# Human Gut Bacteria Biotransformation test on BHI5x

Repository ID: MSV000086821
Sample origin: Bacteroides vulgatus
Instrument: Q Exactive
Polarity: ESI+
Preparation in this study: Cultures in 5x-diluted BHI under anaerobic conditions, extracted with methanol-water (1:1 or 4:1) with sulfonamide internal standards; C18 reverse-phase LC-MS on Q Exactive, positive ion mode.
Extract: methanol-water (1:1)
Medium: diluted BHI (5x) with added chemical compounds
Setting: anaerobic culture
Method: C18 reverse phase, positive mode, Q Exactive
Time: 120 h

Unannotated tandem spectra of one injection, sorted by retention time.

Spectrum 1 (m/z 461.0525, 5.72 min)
68.900 (24)
70.066 (71)
91.888 (43)
128.961 (23)
140.895 (29)
163.039 (104)
219.785 (29)
234.192 (26)
253.014 (575)
299.020 (999)
426.244 (29)
461.052 (186)

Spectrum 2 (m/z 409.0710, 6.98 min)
171.065 (32)
175.007 (34)
183.949 (36)
193.018 (108)
211.028 (163)
218.996 (70)
234.992 (62)
235.989 (32)
237.008 (88)
275.979 (28)
327.018 (217)
345.029 (375)
362.210 (30)
363.040 (999)
363.085 (55)
381.052 (121)

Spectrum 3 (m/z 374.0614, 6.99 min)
75.071 (32)
84.034 (31)
170.951 (38)
223.036 (55)
305.041 (53)
315.025 (130)
333.035 (707)
345.381 (36)
351.046 (999)
374.061 (376)

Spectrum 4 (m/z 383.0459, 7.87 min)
55.935 (42)
120.057 (534)
178.979 (335)
194.974 (151)
196.990 (124)
206.975 (45)
210.968 (40)
219.982 (346)
220.954 (49)
222.969 (999)
237.993 (109)
240.980 (255)
280.145 (67)
296.015 (89)
301.716 (41)
314.023 (272)
342.019 (150)
360.031 (95)

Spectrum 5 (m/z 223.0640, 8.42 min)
66.079 (51)
112.967 (111)
140.962 (168)
149.024 (178)
158.971 (246)
159.032 (58)
176.981 (999)
181.987 (282)
194.992 (77)
197.066 (59)
199.997 (983)
209.012 (153)
223.064 (916)

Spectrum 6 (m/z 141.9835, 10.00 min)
53.913 (23)
59.931 (151)
70.066 (30)
76.998 (38)
86.004 (56)
87.002 (33)
89.008 (28)
96.089 (30)
98.013 (82)
100.957 (175)
113.107 (104)
118.968 (999)
128.963 (34)
141.984 (112)

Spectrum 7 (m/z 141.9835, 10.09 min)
59.931 (112)
70.065 (32)
71.069 (29)
86.004 (31)
87.002 (47)
100.957 (233)
101.004 (29)
101.060 (27)
113.107 (118)
118.968 (999)
141.984 (60)
